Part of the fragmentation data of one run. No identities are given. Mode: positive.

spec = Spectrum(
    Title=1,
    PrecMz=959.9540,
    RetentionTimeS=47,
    peak_mz=[157.1092, 686.7673, 733.2579, 745.4191, 808.6771, 813.7608, 823.4745, 824.6468, 833.4937, 845.6335, 853.7112, 858.6068, 959.9635],
    RelativeIntensity=[128, 172, 82, 170, 154, 174, 44, 73, 130, 126, 43, 153, 999]
)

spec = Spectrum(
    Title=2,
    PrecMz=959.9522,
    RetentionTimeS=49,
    peak_mz=[333.9477, 614.7197, 649.6117, 687.8098, 746.6452, 816.3568, 910.6490, 957.9763, 958.0250, 959.9658],
    RelativeIntensity=[169, 106, 29, 110, 173, 149, 110, 94, 41, 999]
)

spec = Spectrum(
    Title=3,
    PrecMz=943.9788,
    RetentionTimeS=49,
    peak_mz=[121.8438, 137.0527, 388.8085, 463.8065, 566.9487, 657.9883, 718.7142, 776.6664, 845.6323, 939.5345],
    RelativeIntensity=[257, 243, 999, 797, 607, 715, 864, 918, 688, 864]
)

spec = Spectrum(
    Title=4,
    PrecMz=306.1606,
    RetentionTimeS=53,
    peak_mz=[86.0956, 104.0614, 107.0885, 111.0878, 129.0639, 132.0778, 132.0949, 147.0808, 173.1270, 175.0702, 183.1120, 191.0616, 207.8583, 215.7571, 219.1348, 225.1606, 242.1522, 249.0885, 262.0787, 278.0182, 288.0242, 288.1536, 306.1623],
    RelativeIntensity=[206, 134, 129, 120, 89, 126, 117, 172, 99, 999, 239, 67, 23, 60, 459, 78, 86, 104, 108, 89, 25, 218, 397]
)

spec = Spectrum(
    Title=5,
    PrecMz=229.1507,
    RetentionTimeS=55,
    peak_mz=[158.1140, 170.0517, 180.9245, 182.1163, 183.1529, 211.1387, 229.1530],
    RelativeIntensity=[157, 86, 116, 59, 94, 109, 999]
)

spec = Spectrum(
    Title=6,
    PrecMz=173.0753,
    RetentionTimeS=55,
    peak_mz=[96.9885, 109.1059, 114.0947, 124.9729, 128.0171, 134.9427, 156.1109, 173.0759],
    RelativeIntensity=[49, 82, 76, 205, 62, 61, 62, 999]
)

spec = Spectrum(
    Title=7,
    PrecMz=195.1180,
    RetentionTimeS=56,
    peak_mz=[89.0619, 107.0721, 133.0862, 139.9270, 140.9554, 159.0033, 176.9580, 176.9814, 179.0861, 195.1206],
    RelativeIntensity=[372, 104, 168, 177, 122, 190, 89, 367, 129, 999]
)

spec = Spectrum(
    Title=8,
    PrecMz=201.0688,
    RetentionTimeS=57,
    peak_mz=[160.9712, 176.9771, 184.9682, 201.0695],
    RelativeIntensity=[158, 164, 456, 999]
)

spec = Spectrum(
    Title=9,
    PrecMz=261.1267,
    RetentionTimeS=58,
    peak_mz=[95.0843, 158.1126, 194.9265, 196.9139, 199.1314, 207.0336, 210.9863, 221.9193, 232.9636, 238.8948, 241.1757, 243.1345, 261.1303],
    RelativeIntensity=[64, 93, 111, 20, 112, 33, 122, 35, 99, 62, 100, 87, 999]
)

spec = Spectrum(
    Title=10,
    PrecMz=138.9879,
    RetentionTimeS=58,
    peak_mz=[84.9604, 102.9696, 116.9651, 120.9802, 121.0367, 135.0439, 138.9918],
    RelativeIntensity=[457, 721, 143, 999, 99, 210, 995]
)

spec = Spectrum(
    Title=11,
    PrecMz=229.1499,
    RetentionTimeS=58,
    peak_mz=[117.0731, 148.0242, 158.1186, 176.0185, 177.0193, 177.9831, 183.1435, 208.0685, 209.9450, 211.0967, 211.1447],
    RelativeIntensity=[500, 335, 999, 449, 512, 462, 652, 709, 95, 544, 379]
)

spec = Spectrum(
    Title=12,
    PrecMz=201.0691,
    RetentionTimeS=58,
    peak_mz=[95.0843, 101.9509, 125.9607, 157.9798, 166.9643, 176.9799, 184.9675, 194.9111],
    RelativeIntensity=[282, 453, 393, 314, 481, 412, 999, 194]
)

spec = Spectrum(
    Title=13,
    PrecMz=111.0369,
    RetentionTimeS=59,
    peak_mz=[87.0027, 88.0225, 97.0280, 99.0155],
    RelativeIntensity=[109, 796, 999, 435]
)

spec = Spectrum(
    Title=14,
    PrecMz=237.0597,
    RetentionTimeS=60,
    peak_mz=[178.9531, 189.0398, 190.9995, 191.0606, 192.2250, 201.0238, 209.0322, 212.9413, 215.0505, 219.0513, 221.0310, 237.0616],
    RelativeIntensity=[165, 74, 75, 96, 21, 108, 71, 47, 76, 482, 46, 999]
)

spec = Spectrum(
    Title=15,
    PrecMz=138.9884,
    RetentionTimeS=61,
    peak_mz=[84.9540, 102.9696, 103.9787, 120.9811, 138.9908],
    RelativeIntensity=[366, 970, 272, 838, 999]
)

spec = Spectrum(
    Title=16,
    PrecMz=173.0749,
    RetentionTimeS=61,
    peak_mz=[130.0745, 145.9508, 157.0913, 173.0757],
    RelativeIntensity=[427, 246, 246, 999]
)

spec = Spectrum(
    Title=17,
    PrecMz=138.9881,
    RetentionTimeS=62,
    peak_mz=[84.9594, 102.9688, 120.9790, 135.9987, 138.9910],
    RelativeIntensity=[358, 356, 375, 116, 999]
)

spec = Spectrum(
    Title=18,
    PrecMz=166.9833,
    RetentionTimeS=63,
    peak_mz=[84.9593, 94.0174, 102.9704, 103.0747, 121.1042, 138.9919, 143.0891, 149.0806, 149.1342, 151.0989, 152.1074, 166.9841],
    RelativeIntensity=[193, 300, 297, 245, 222, 240, 190, 295, 235, 219, 240, 999]
)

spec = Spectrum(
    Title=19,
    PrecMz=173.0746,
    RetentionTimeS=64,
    peak_mz=[109.1016, 114.0459, 129.0897, 134.9674, 155.0697, 156.9629, 173.0777],
    RelativeIntensity=[163, 353, 225, 96, 217, 147, 999]
)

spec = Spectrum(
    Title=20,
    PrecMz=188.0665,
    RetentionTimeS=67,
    peak_mz=[129.0529, 144.0461, 144.0838, 145.0841, 146.0592, 147.9978, 152.9494, 156.0862, 159.0156, 167.0808, 170.0556, 170.9705, 188.0681],
    RelativeIntensity=[145, 94, 77, 99, 360, 128, 205, 30, 128, 194, 85, 111, 999]
)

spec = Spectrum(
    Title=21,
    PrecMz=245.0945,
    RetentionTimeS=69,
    peak_mz=[183.1105, 184.9691, 185.0078, 198.9971, 202.0973, 209.1313, 221.0306, 225.1613, 229.1269, 232.0379],
    RelativeIntensity=[765, 720, 270, 585, 999, 765, 441, 873, 585, 702]
)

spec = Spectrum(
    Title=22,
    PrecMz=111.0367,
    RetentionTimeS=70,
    peak_mz=[74.9736, 87.9932, 88.0236, 91.0259, 96.0103, 97.0276, 99.0135, 99.8859, 100.0318],
    RelativeIntensity=[207, 204, 233, 348, 296, 999, 296, 120, 383]
)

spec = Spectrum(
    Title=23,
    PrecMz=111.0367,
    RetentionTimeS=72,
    peak_mz=[88.0192, 98.5122, 108.5349],
    RelativeIntensity=[143, 999, 321]
)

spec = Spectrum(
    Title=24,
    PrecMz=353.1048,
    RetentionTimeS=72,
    peak_mz=[102.0649, 173.1455, 175.0245, 219.0528, 220.1705, 237.0620, 238.0722, 244.8920, 245.9302, 263.0774, 275.8549, 276.8921, 279.0787, 279.8814, 281.0878, 284.1157, 305.1802, 307.1059, 308.1095],
    RelativeIntensity=[158, 147, 78, 138, 39, 50, 109, 179, 153, 168, 127, 98, 147, 111, 115, 105, 165, 999, 124]
)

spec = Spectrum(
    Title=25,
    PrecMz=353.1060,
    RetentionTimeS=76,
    peak_mz=[101.0576, 175.0287, 188.0671, 207.0486, 219.0513, 238.1286, 263.0756, 281.0903, 301.1005, 303.1488, 305.0868, 307.1061, 308.1136, 311.1805, 313.8354, 329.4023, 334.9077, 337.8325, 343.3492],
    RelativeIntensity=[81, 89, 118, 109, 149, 92, 250, 104, 62, 89, 104, 999, 305, 71, 42, 146, 56, 31, 51]
)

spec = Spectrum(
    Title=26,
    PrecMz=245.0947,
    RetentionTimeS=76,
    peak_mz=[141.0227, 141.1231, 176.9341, 210.1419, 226.1785, 229.1159, 236.0678, 240.0242, 245.0984],
    RelativeIntensity=[97, 199, 141, 199, 207, 260, 294, 52, 999]
)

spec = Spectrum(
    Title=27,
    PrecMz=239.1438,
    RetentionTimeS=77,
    peak_mz=[97.8953, 133.0830, 167.9147, 192.9534, 195.1237, 200.0411, 203.9266, 222.1522],
    RelativeIntensity=[169, 999, 288, 165, 373, 310, 63, 113]
)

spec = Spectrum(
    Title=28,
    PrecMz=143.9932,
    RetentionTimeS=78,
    peak_mz=[80.9988, 83.0280, 99.0051, 102.9695, 126.0970, 127.0000, 133.9761, 138.9909, 143.9925],
    RelativeIntensity=[210, 112, 145, 174, 224, 373, 241, 425, 999]
)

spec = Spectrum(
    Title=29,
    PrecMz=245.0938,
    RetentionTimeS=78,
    peak_mz=[95.0850, 118.0834, 145.0164, 166.8952, 180.9440, 190.1258, 211.1052, 229.1192],
    RelativeIntensity=[801, 529, 610, 728, 595, 264, 867, 999]
)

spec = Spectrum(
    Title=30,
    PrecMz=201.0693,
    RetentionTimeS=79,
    peak_mz=[158.9658, 159.9601, 161.9945, 166.9542, 174.9669, 174.9960, 182.9793, 184.9684, 195.0345, 201.0723],
    RelativeIntensity=[42, 76, 54, 72, 86, 107, 78, 105, 55, 999]
)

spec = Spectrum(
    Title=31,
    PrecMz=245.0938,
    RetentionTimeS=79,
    peak_mz=[134.9694, 182.0782, 192.9997, 229.1214, 235.9878],
    RelativeIntensity=[73, 387, 346, 999, 223]
)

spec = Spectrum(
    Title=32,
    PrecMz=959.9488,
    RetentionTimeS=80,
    peak_mz=[301.3565, 460.7460, 604.1714, 607.8187, 664.4471, 686.6973, 728.6658, 755.0246, 823.8643, 929.6147, 938.9819, 946.7926, 950.7292, 957.9669, 958.0174, 959.9604],
    RelativeIntensity=[50, 50, 147, 308, 161, 144, 178, 280, 172, 233, 180, 111, 117, 172, 180, 999]
)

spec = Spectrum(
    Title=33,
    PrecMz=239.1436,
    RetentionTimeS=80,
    peak_mz=[107.0724, 133.0888, 133.1104, 151.0960, 188.9769, 195.1207, 205.1988, 223.1234, 239.1447],
    RelativeIntensity=[166, 405, 216, 211, 94, 236, 166, 249, 999]
)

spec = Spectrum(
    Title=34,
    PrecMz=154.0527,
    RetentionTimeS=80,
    peak_mz=[154.0558, 154.5389],
    RelativeIntensity=[999, 27]
)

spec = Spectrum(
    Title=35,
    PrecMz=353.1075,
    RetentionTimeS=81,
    peak_mz=[203.0577, 205.0327, 219.0503, 220.0632, 223.0469, 234.0655, 234.9462, 237.0571, 263.0822, 278.9776, 281.0865, 289.0933, 307.1071, 308.1119, 308.9074, 310.2898, 311.1848, 313.0690, 315.1562, 322.9046, 353.1089],
    RelativeIntensity=[73, 65, 46, 64, 44, 80, 68, 78, 188, 78, 30, 53, 999, 201, 78, 35, 59, 36, 51, 40, 55]
)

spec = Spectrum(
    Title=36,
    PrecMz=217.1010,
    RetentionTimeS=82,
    peak_mz=[84.9563, 157.0436, 157.0830, 158.0844, 161.9338, 188.9701, 197.9843, 198.9566, 198.9871, 217.1028],
    RelativeIntensity=[57, 69, 133, 143, 17, 71, 100, 46, 75, 999]
)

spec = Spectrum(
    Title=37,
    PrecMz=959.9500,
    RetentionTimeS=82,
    peak_mz=[164.8152, 346.8431, 410.8233, 559.9286, 582.9172, 677.3955, 735.3098, 739.7906, 770.0782, 802.7218, 863.6801, 902.0083, 921.9680, 941.4758],
    RelativeIntensity=[183, 999, 557, 702, 624, 942, 702, 548, 663, 327, 452, 423, 240, 106]
)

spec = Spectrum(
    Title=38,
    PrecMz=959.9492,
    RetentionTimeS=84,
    peak_mz=[180.8743, 192.9241, 293.2039, 305.9765, 514.2561, 698.9167, 715.2881, 748.9244, 768.7056, 791.0067, 800.6348, 829.6725, 868.6360, 896.6903, 901.9906, 912.2140, 957.9788],
    RelativeIntensity=[147, 147, 139, 139, 999, 372, 627, 496, 488, 372, 511, 325, 473, 767, 434, 527, 643]
)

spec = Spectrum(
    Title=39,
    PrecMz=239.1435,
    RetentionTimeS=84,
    peak_mz=[133.0870, 133.1178, 134.0873, 177.1086, 214.9289, 219.0762, 223.1223, 235.0780, 239.1472],
    RelativeIntensity=[243, 222, 178, 270, 222, 118, 319, 183, 999]
)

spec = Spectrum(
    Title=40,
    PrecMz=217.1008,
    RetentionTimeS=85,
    peak_mz=[115.0068, 150.0133, 157.0478, 157.0802, 192.0605, 198.9598, 209.9361, 217.1048],
    RelativeIntensity=[70, 15, 56, 63, 25, 139, 15, 999]
)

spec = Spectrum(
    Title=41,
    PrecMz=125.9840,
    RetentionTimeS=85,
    peak_mz=[88.9548, 89.9613, 99.0027, 103.0757, 108.9856],
    RelativeIntensity=[265, 265, 999, 74, 114]
)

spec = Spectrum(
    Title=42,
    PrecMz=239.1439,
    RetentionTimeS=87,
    peak_mz=[89.0578, 107.0707, 133.0838, 134.1263, 164.9237, 177.1169, 195.1210, 196.9155, 202.9448, 221.0346, 223.1035],
    RelativeIntensity=[438, 99, 999, 185, 185, 296, 346, 103, 72, 195, 159]
)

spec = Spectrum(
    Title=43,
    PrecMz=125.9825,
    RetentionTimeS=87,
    peak_mz=[84.0436, 85.0737, 89.9587, 99.0029],
    RelativeIntensity=[999, 852, 707, 841]
)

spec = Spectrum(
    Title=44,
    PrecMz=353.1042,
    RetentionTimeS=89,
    peak_mz=[163.0249, 201.0429, 207.0584, 218.0474, 219.0481, 226.0580, 237.0620, 256.0603, 263.0774, 281.0828, 303.1892, 306.9047, 307.1080, 308.1081, 308.3475, 308.9145, 315.8529, 316.8618, 322.8587, 325.0687, 330.8883, 333.1988, 343.9246],
    RelativeIntensity=[90, 58, 50, 43, 191, 66, 70, 98, 109, 73, 40, 68, 999, 118, 22, 62, 46, 64, 32, 48, 82, 70, 55]
)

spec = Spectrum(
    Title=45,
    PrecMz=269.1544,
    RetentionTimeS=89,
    peak_mz=[101.0452, 145.0843, 157.0802, 198.9329, 214.9174, 229.1266, 234.9517, 247.0773, 251.0925, 251.1396, 252.0090, 252.9605, 253.0314, 267.0629],
    RelativeIntensity=[226, 200, 284, 281, 174, 250, 999, 53, 87, 158, 205, 318, 139, 242]
)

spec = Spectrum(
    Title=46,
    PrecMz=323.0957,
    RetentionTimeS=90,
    peak_mz=[114.0582, 179.1810, 189.0414, 207.0596, 243.9191, 248.9344, 251.0784, 252.0836, 260.9663, 269.0687, 275.8084, 277.0959, 278.0952, 279.0816, 280.8010, 292.7239, 295.1014, 296.1050, 306.1353, 310.9572, 321.2345, 323.0973],
    RelativeIntensity=[138, 131, 169, 160, 166, 135, 285, 101, 120, 120, 33, 999, 185, 98, 30, 28, 105, 142, 155, 49, 105, 309]
)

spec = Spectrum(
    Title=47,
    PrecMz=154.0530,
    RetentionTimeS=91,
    peak_mz=[97.0084, 106.9892, 109.0988, 125.0003, 132.0458, 133.9743, 140.0372, 141.0496, 145.0165, 154.0544],
    RelativeIntensity=[256, 233, 147, 387, 172, 177, 260, 224, 165, 999]
)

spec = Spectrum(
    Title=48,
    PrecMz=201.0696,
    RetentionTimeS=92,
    peak_mz=[135.0034, 141.9644, 154.1240, 158.9941, 159.0432, 176.9805, 184.9730, 201.0708],
    RelativeIntensity=[58, 77, 80, 30, 108, 60, 79, 999]
)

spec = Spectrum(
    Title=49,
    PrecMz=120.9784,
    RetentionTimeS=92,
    peak_mz=[79.0524, 84.9590, 90.9526, 102.9682],
    RelativeIntensity=[202, 999, 61, 101]
)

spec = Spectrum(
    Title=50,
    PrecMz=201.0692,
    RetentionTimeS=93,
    peak_mz=[135.0784, 156.1453, 159.9668, 184.0970, 184.9751, 188.9678, 199.0572, 201.0721],
    RelativeIntensity=[82, 30, 37, 99, 81, 80, 128, 999]
)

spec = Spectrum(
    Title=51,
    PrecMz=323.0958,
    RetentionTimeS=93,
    peak_mz=[179.0043, 207.0528, 233.0601, 251.0802, 252.0675, 263.8848, 276.8241, 277.0927, 277.9135, 278.1006, 283.8784, 295.1075, 300.9044, 321.1098],
    RelativeIntensity=[145, 156, 209, 42, 189, 231, 198, 999, 75, 542, 173, 743, 248, 248]
)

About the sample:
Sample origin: Homo sapiens
MS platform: maXis
Method: C18 reverse phase, ESI positive, maXis
Extract: ethanol-water 1:1
Material: facial skin swab
Clinical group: healthy
Project: Shiseido skin samples
Repository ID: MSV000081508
